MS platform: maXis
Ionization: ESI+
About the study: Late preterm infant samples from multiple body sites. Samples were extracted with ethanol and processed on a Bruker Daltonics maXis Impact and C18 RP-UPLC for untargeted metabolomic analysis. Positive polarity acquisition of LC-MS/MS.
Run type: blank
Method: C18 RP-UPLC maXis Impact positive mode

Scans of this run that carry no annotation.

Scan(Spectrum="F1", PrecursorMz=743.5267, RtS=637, mz=np.array([99.081, 108.088, 117.091, 174.069, 409.267, 409.770, 438.288, 447.301, 467.312, 496.335, 525.351, 621.421, 679.467, 737.505]), rel_int=np.array([0.35, 0.32, 1.00, 0.34, 0.80, 0.43, 0.39, 0.41, 0.63, 0.42, 0.45, 0.33, 0.36, 0.36]))

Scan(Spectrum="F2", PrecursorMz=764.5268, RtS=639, mz=np.array([175.132, 380.244, 389.252, 409.271, 409.769, 438.288, 438.792, 447.291, 467.312, 496.332, 525.355, 621.423, 737.504, 764.528]), rel_int=np.array([0.10, 0.07, 0.07, 0.12, 0.08, 0.13, 0.07, 0.12, 0.10, 0.10, 0.12, 0.11, 0.09, 1.00]))

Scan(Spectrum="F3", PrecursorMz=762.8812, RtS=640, mz=np.array([117.090, 175.133, 233.174, 438.289, 438.792, 447.293, 467.310, 496.327, 505.334, 554.373, 563.382, 621.422, 679.453, 737.500]), rel_int=np.array([1.00, 0.79, 0.76, 0.67, 0.71, 0.77, 0.96, 0.85, 0.68, 0.67, 0.93, 0.85, 0.80, 0.84]))

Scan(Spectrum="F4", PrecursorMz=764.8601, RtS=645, mz=np.array([117.092, 175.134, 203.093, 409.270, 438.290, 447.294, 467.310, 496.331, 496.829, 525.352, 621.421, 679.457, 737.504, 764.863]), rel_int=np.array([0.12, 0.15, 0.11, 0.13, 0.18, 0.14, 0.23, 0.15, 0.11, 0.12, 0.12, 0.17, 0.12, 1.00]))

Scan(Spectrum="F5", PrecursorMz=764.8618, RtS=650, mz=np.array([117.092, 380.249, 409.272, 438.288, 447.293, 467.307, 496.330, 496.831, 505.337, 525.352, 621.422, 679.463, 737.501, 764.864]), rel_int=np.array([0.12, 0.09, 0.10, 0.12, 0.13, 0.11, 0.14, 0.11, 0.09, 0.11, 0.11, 0.10, 0.14, 1.00]))

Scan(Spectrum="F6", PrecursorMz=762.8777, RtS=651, mz=np.array([117.092, 186.125, 389.250, 409.268, 438.290, 438.793, 447.294, 467.308, 496.328, 505.334, 525.354, 554.373, 679.460, 737.502]), rel_int=np.array([1.00, 0.61, 0.59, 0.88, 0.62, 0.53, 0.66, 0.91, 0.74, 0.81, 0.56, 0.61, 0.72, 0.69]))

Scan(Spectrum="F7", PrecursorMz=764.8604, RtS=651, mz=np.array([117.091, 380.244, 389.252, 409.271, 438.288, 447.294, 467.312, 467.813, 496.333, 496.829, 505.340, 679.460, 737.502, 764.862]), rel_int=np.array([0.12, 0.08, 0.09, 0.15, 0.16, 0.10, 0.14, 0.09, 0.13, 0.09, 0.09, 0.13, 0.12, 1.00]))

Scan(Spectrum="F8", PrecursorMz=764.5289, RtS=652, mz=np.array([117.090, 380.248, 409.266, 438.293, 438.791, 447.294, 467.309, 496.332, 525.353, 563.373, 621.417, 679.453, 737.507, 764.527]), rel_int=np.array([0.10, 0.07, 0.08, 0.11, 0.09, 0.09, 0.14, 0.09, 0.10, 0.10, 0.08, 0.08, 0.08, 1.00]))

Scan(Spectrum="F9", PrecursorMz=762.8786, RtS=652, mz=np.array([117.092, 175.133, 186.125, 409.266, 438.292, 467.312, 496.329, 505.337, 525.353, 554.374, 563.383, 621.417, 679.462, 737.504]), rel_int=np.array([0.96, 0.61, 0.76, 0.75, 0.84, 0.73, 0.83, 0.76, 0.93, 0.66, 0.69, 0.62, 0.89, 1.00]))

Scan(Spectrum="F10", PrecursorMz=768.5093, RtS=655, mz=np.array([99.081, 174.074, 232.115, 307.111, 365.146, 563.387, 655.362, 737.505, 764.528, 764.863, 765.197, 765.532, 765.866, 766.205]), rel_int=np.array([0.04, 0.04, 0.06, 0.04, 0.07, 0.04, 0.04, 0.05, 0.24, 1.00, 0.65, 0.33, 0.09, 0.05]))

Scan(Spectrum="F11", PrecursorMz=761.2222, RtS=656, mz=np.array([117.092, 175.133, 380.246, 409.267, 438.292, 447.291, 467.312, 467.814, 496.331, 505.337, 554.372, 621.416, 679.460, 737.505]), rel_int=np.array([0.63, 0.69, 0.67, 0.63, 0.78, 0.43, 1.00, 0.56, 0.58, 0.44, 0.50, 0.46, 0.51, 0.60]))

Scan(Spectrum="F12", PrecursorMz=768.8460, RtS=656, mz=np.array([87.045, 174.072, 193.772, 232.114, 249.061, 261.137, 365.144, 713.402, 737.501, 764.869, 765.197, 765.531, 765.873, 768.842]), rel_int=np.array([0.07, 0.10, 0.08, 0.14, 0.10, 0.12, 0.12, 0.08, 0.13, 0.38, 1.00, 0.61, 0.16, 0.08]))
